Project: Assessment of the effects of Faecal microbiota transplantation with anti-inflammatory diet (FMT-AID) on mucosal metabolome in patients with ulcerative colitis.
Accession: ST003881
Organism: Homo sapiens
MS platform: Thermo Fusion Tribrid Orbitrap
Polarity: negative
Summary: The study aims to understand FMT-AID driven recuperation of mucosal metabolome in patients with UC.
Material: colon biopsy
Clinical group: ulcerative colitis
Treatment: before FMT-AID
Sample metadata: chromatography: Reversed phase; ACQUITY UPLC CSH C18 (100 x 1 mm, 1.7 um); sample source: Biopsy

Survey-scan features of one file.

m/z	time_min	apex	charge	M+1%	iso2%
234.0598	2.03	1.6e4	-	-	-
315.0498	2.03	1.5e4	-	-	-
228.9608	2.03	1.3e4	-	-	-
155.0097	2.03	1.2e4	-	-	-
217.0162	2.03	1.2e4	-	-	-
240.0491	2.03	1.0e4	-	-	-
125.0234	2.03	8.8e3	-	-	-
357.9243	2.03	7.9e3	-	-	-
375.0261	2.06	3.4e4	-	-	-
259.0074	2.06	1.6e4	-	-	-
296.9995	2.06	1.4e4	-	-	-
331.0913	2.06	9.8e3	-	-	-
404.1313	2.06	8.9e3	-	-	-
156.9634	2.06	8.5e3	-	-	-
274.9724	2.06	8.1e3	-	-	-
145.0141	2.09	9.1e4	-	-	-
266.0284	2.09	6.6e4	-	-	-
268.0441	2.09	4.0e4	-	-	-
204.9424	2.09	3.4e4	-	-	-
264.1372	2.09	2.7e4	-	-	-
267.0253	2.09	2.1e4	-	-	-
406.1045	2.09	2.0e4	-	-	-
327.9984	2.09	1.4e4	-	-	-
194.9058	2.09	8.5e3	-	-	-
242.0073	2.12	7.2e4	-	-	-
237.9946	2.12	3.4e4	-	-	-
278.0181	2.12	2.0e4	-	-	-
213.0017	2.12	1.4e4	-	-	-
284.0258	2.12	1.1e4	-	-	-
144.0301	2.12	9.0e3	-	-	-
362.0925	2.12	8.7e3	-	-	-
331.9978	2.12	8.5e3	-	-	-
201.0420	2.12	7.9e3	-	-	-
260.0454	2.12	7.5e3	-	-	-
383.1226	2.12	7.4e3	-	-	-
115.0059	2.15	1.6e4	-	-	-
221.0780	2.15	1.4e4	-	-	-
175.0724	2.15	9.6e3	-	-	-
165.0403	2.15	9.4e3	-	-	-
295.0226	2.15	9.1e3	-	-	-
214.9963	2.15	9.0e3	-	-	-
297.0384	2.15	9.0e3	-	-	-
269.0242	2.15	8.5e3	-	-	-
88.0120	2.15	8.0e3	-	-	-
112.0039	2.15	6.9e3	-	-	-
244.9617	2.18	7.9e4	-	-	-
185.0067	2.18	6.5e4	-	-	-
161.0091	2.18	4.8e4	-	-	-
200.9717	2.18	3.8e4	-	-	-
252.9968	2.18	3.5e4	-	-	-
255.0124	2.18	3.4e4	-	-	-
212.9807	2.18	3.4e4	-	-	-
206.9888	2.18	2.3e4	-	-	-
277.9368	2.18	1.8e4	-	-	-
172.9623	2.18	1.8e4	-	-	-
234.9626	2.18	1.7e4	-	-	-
236.9688	2.18	1.6e4	-	-	-
268.9592	2.18	1.3e4	-	-	-
201.9969	2.18	1.3e4	-	-	-
174.9779	2.18	1.0e4	-	-	-
320.9842	2.18	8.9e3	-	-	-
254.9216	2.18	8.5e3	-	-	-
256.9373	2.18	8.4e3	-	-	-
172.0615	2.18	7.7e3	-	-	-
231.0147	2.20	8.9e4	1	9	-
361.0891	2.20	6.0e4	-	-	-
99.0086	2.20	5.5e4	-	-	-
261.9419	2.20	2.5e4	-	-	-
305.9318	2.20	2.5e4	-	-	-
199.9813	2.20	2.3e4	-	-	-
214.9289	2.20	2.3e4	-	-	-
234.9531	2.20	2.1e4	-	-	-
115.0065	2.20	1.9e4	-	-	-
203.9461	2.20	1.7e4	-	-	-
216.9446	2.20	1.7e4	-	-	-
257.0280	2.20	1.4e4	-	-	-
236.9783	2.20	1.3e4	-	-	-
314.9673	2.20	1.2e4	-	-	-
246.9774	2.20	1.0e4	-	-	-
290.9446	2.20	9.1e3	-	-	-
247.0937	2.23	8.0e4	1	10	-
188.0564	2.23	7.8e4	-	-	-
269.0530	2.23	1.9e4	-	-	-
291.0349	2.23	1.9e4	-	-	-
497.1021	2.23	1.6e4	-	-	-
327.9138	2.23	6.6e3	-	-	-
280.0689	2.26	7.8e4	1	11	-
250.9516	2.26	4.6e4	-	-	-
289.0193	2.26	4.0e4	-	-	-
91.0127	2.26	3.5e4	-	-	-
151.0296	2.26	2.6e4	-	-	-
312.9492	2.26	2.5e4	-	-	-
151.0457	2.26	2.4e4	-	-	-
151.0057	2.26	2.1e4	-	-	-
128.0505	2.26	2.0e4	-	-	-
115.0166	2.26	1.7e4	-	-	-
151.0291	2.26	1.6e4	-	-	-
334.0159	2.26	1.3e4	-	-	-
355.9143	2.26	6.9e3	-	-	-
256.9093	2.26	6.7e3	-	-	-
391.0160	2.26	6.1e3	-	-	-
219.0136	2.29	1.1e5	-	-	-
214.0218	2.29	1.1e5	-	-	-
88.9879	2.29	7.9e4	-	-	-
152.0231	2.29	5.5e4	-	-	-
302.0508	2.29	3.9e4	-	-	-
267.0373	2.29	3.4e4	-	-	-
280.9843	2.29	3.2e4	-	-	-
303.0596	2.29	2.9e4	-	-	-
91.0016	2.29	2.9e4	-	-	-
249.0032	2.29	2.3e4	-	-	-
236.0039	2.29	1.9e4	-	-	-
287.0012	2.29	1.8e4	-	-	-
270.9755	2.29	1.7e4	-	-	-
108.0202	2.29	1.7e4	-	-	-
115.0016	2.29	1.2e4	-	-	-
208.9849	2.29	1.1e4	-	-	-
150.0182	2.29	9.3e3	-	-	-
270.9852	2.29	7.9e3	-	-	-
317.9681	2.29	6.4e3	-	-	-
199.0976	2.29	5.8e3	-	-	-
395.0959	2.32	3.9e4	-	-	-
250.9787	2.32	3.6e4	-	-	-
204.0336	2.32	1.7e4	-	-	-
166.9985	2.32	1.1e4	-	-	-
137.0355	2.32	6.3e3	-	-	-
90.9948	2.35	2.9e4	-	-	-
151.0471	2.35	1.2e4	-	-	-
75.0155	2.35	5.6e3	-	-	-
289.0772	2.38	1.2e4	-	-	-
89.0339	2.38	8.1e3	-	-	-
208.9343	2.38	6.4e3	-	-	-
360.1527	2.41	1.1e4	-	-	-
241.0331	2.41	6.7e3	-	-	-
159.0298	2.41	6.6e3	-	-	-
169.0870	2.41	6.4e3	-	-	-
310.0247	2.44	3.7e4	-	-	-
297.9451	2.44	1.7e4	-	-	-
300.9857	2.44	1.4e4	-	-	-
239.0150	2.44	1.4e4	-	-	-
456.0840	2.44	1.2e4	-	-	-
342.9972	2.44	9.6e3	-	-	-
360.0991	2.44	9.3e3	-	-	-
196.0615	2.44	9.1e3	-	-	-
168.9811	2.44	5.3e3	-	-	-
180.0666	2.47	1.1e5	-	-	-
247.9626	2.47	8.3e4	-	-	-
232.9981	2.47	6.5e4	-	-	-
316.0416	2.47	4.2e4	-	-	-
383.1227	2.47	3.6e4	-	-	-
185.9625	2.47	2.2e4	-	-	-
197.0317	2.47	1.9e4	-	-	-
289.0766	2.47	1.6e4	-	-	-
202.9652	2.47	1.6e4	-	-	-
333.0518	2.47	1.5e4	-	-	-
324.9887	2.47	1.5e4	-	-	-
378.0121	2.47	1.3e4	-	-	-
300.0257	2.47	1.1e4	-	-	-
207.0682	2.47	9.4e3	-	-	-
424.1363	2.47	9.1e3	-	-	-
383.0311	2.47	8.7e3	-	-	-
147.0469	2.47	7.5e3	-	-	-
103.0285	2.47	7.3e3	-	-	-
315.9502	2.47	7.2e3	-	-	-
238.0253	2.47	7.0e3	-	-	-
98.9489	2.47	6.4e3	-	-	-
222.9895	2.47	6.3e3	-	-	-
189.0404	2.50	9.1e4	1	8	-
90.9940	2.50	3.9e4	-	-	-
554.1236	2.50	2.9e4	-	-	-
289.0579	2.50	2.0e4	-	-	-
342.0332	2.50	1.1e4	-	-	-
187.8888	2.50	8.0e3	-	-	-
401.0394	2.50	7.5e3	-	-	-
246.0620	2.50	6.7e3	-	-	-
523.0534	2.50	5.9e3	-	-	-
88.0402	2.53	4.9e4	-	-	-
347.1098	2.53	4.8e4	1	14	-
198.0384	2.53	3.8e4	-	-	-
289.0139	2.53	1.4e4	-	-	-
243.0208	2.53	1.3e4	-	-	-
260.0089	2.53	1.2e4	-	-	-
182.0458	2.53	8.5e3	-	-	-
114.0559	2.53	8.1e3	-	-	-
103.9201	2.53	7.5e3	-	-	-
274.9728	2.53	6.2e3	-	-	-
374.1207	2.56	7.8e4	1	17	-
130.0872	2.56	4.4e4	-	-	-
173.5387	2.56	3.5e4	-	-	-
243.0548	2.56	1.9e4	-	-	-
243.0696	2.56	1.6e4	-	-	-
299.1349	2.56	1.4e4	-	-	-
325.0436	2.56	1.2e4	-	-	-
373.0203	2.56	1.1e4	-	-	-
307.0553	2.56	1.1e4	-	-	-
333.0321	2.56	8.1e3	-	-	-
106.0225	2.56	7.9e3	-	-	-
349.0890	2.56	6.0e3	-	-	-
79.9572	2.56	5.6e3	-	-	-
360.9983	2.59	1.1e5	1	9	-
